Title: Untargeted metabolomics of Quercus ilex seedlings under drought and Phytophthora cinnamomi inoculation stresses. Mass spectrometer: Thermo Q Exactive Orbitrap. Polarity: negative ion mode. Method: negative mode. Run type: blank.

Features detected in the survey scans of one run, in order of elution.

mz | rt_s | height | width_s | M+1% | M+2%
197.8076 | 156 | 4.1e5 | 21 | - | -
112.9978 | 156 | 2.0e5 | 3 | - | -
142.9748 | 156 | 2.2e6 | 15 | - | -
75.0086 | 156 | 7.6e5 | 16 | - | -
89.0243 | 157 | 1.2e6 | 1 | - | -
113.5555 | 157 | 8.5e5 | 1 | - | -
97.4227 | 157 | 1.5e5 | 3 | - | -
89.0243 | 158 | 1.2e6 | 7 | 5 | -
113.5576 | 158 | 2.1e5 | 3 | - | -
103.0398 | 158 | 1.8e5 | 38 | - | -
112.9456 | 158 | 2.9e5 | 3 | - | -
112.9717 | 159 | 2.7e5 | 5 | - | -
112.9978 | 159 | 2.3e5 | 7 | - | -
87.0086 | 160 | 7.6e5 | 3 | - | -
112.4191 | 161 | 5.5e5 | 3 | - | -
112.9588 | 161 | 1.7e5 | 2 | - | -
112.4220 | 161 | 4.4e5 | 2 | - | -
146.9383 | 163 | 1.3e6 | 40 | - | -
113.5561 | 163 | 7.6e5 | 2 | - | -
112.4201 | 164 | 7.8e5 | 4 | - | -
113.5546 | 164 | 7.3e5 | 3 | - | -
89.0243 | 166 | 1.1e6 | 2 | - | -
102.9566 | 166 | 6.8e5 | 4 | - | -
101.9408 | 167 | 1.7e5 | 20 | - | -
89.0243 | 167 | 1.1e6 | 3 | - | -
113.5576 | 167 | 2.0e5 | 1 | - | -
113.5539 | 168 | 7.2e5 | 2 | - | -
207.9357 | 168 | 1.8e5 | 1 | - | -
216.9332 | 168 | 1.6e5 | 2 | - | -
112.9818 | 168 | 2.8e6 | 4 | - | -
102.9566 | 168 | 6.7e5 | 2 | - | -
113.5554 | 169 | 8.0e5 | 1 | - | -
112.4207 | 169 | 7.8e5 | 4 | - | -
113.5538 | 169 | 5.3e5 | 1 | - | -
87.0086 | 170 | 7.3e5 | 7 | - | -
89.0243 | 170 | 1.2e6 | 3 | - | -
160.8417 | 171 | 1.6e5 | 5 | - | -
174.9558 | 172 | 2.2e6 | 6 | - | -
112.4206 | 172 | 6.8e5 | 1 | - | -
112.4187 | 173 | 4.3e5 | 2 | - | -
112.9471 | 173 | 3.2e5 | 1 | - | -
112.9963 | 173 | 1.8e5 | 9 | - | -
164.9473 | 173 | 1.8e5 | 84 | - | -
275.8234 | 173 | 1.6e5 | 1 | - | -
102.9566 | 173 | 7.7e5 | 5 | - | -
113.0113 | 173 | 1.6e5 | 7 | - | -
113.0244 | 173 | 4.4e5 | 5 | - | -
89.0243 | 174 | 1.2e6 | 3 | - | -
75.0086 | 176 | 6.9e5 | 3 | - | -
102.9566 | 176 | 7.6e5 | 3 | - | -
174.9558 | 177 | 2.3e6 | 16 | - | -
89.0243 | 178 | 1.2e6 | 3 | - | -
102.9566 | 178 | 8.1e5 | 2 | - | -
75.0086 | 178 | 6.9e5 | 5 | - | -
179.0348 | 178 | 1.5e5 | 18 | - | -
112.4193 | 178 | 7.0e5 | 2 | - | -
113.5556 | 178 | 6.6e5 | 2 | - | -
96.9665 | 180 | 4.8e5 | 5 | - | -
113.5559 | 180 | 4.9e5 | 2 | - | -
112.4194 | 180 | 4.7e5 | 2 | - | -
113.5538 | 182 | 7.4e5 | 2 | - | -
112.4209 | 182 | 7.2e5 | 1 | - | -
162.8389 | 183 | 1.7e5 | 28 | - | -
87.0086 | 183 | 7.0e5 | 2 | - | -
112.4204 | 183 | 6.4e5 | 4 | - | -
89.0243 | 184 | 1.1e6 | 3 | - | -
87.0086 | 185 | 7.4e5 | 3 | - | -
112.4207 | 185 | 4.6e5 | 3 | - | -
113.5551 | 186 | 6.0e5 | 3 | - | -
114.9514 | 186 | 1.5e5 | 21 | - | -
113.5542 | 188 | 7.1e5 | 1 | - | -
112.9820 | 189 | 3.2e6 | 8 | - | -
99.0087 | 189 | 1.7e5 | 4 | - | -
87.0086 | 189 | 7.6e5 | 3 | - | -
102.9334 | 190 | 1.6e5 | 5 | - | -
75.0086 | 191 | 6.8e5 | 2 | - | -
89.0243 | 191 | 1.1e6 | 2 | - | -
87.0086 | 191 | 7.5e5 | 2 | - | -
102.9566 | 191 | 6.8e5 | 4 | - | -
114.9338 | 191 | 5.0e5 | 29 | - | -
112.4186 | 191 | 3.9e5 | 4 | - | -
96.9600 | 192 | 1.6e6 | 7 | - | -
112.4203 | 192 | 8.8e5 | 4 | - | -
113.5544 | 192 | 8.6e5 | 3 | - | -
97.4216 | 192 | 1.6e5 | 5 | - | -
96.5203 | 192 | 1.5e5 | 5 | - | -
198.9406 | 192 | 1.8e5 | 2 | - | -
75.0086 | 194 | 6.9e5 | 2 | - | -
89.0243 | 194 | 1.2e6 | 4 | 6 | -
99.0087 | 194 | 1.7e5 | 9 | - | -
75.0086 | 197 | 6.6e5 | 3 | - | -
112.4216 | 197 | 4.2e5 | 2 | - | -
113.5563 | 198 | 7.7e5 | 2 | - | -
75.0086 | 198 | 6.9e5 | 4 | - | -
87.0086 | 199 | 7.7e5 | 14 | - | -
96.9662 | 199 | 3.9e5 | 5 | - | -
89.0243 | 199 | 1.2e6 | 3 | - | -
102.9566 | 199 | 7.9e5 | 8 | - | -
113.5541 | 199 | 7.5e5 | 3 | - | -
112.4207 | 199 | 6.7e5 | 2 | - | -
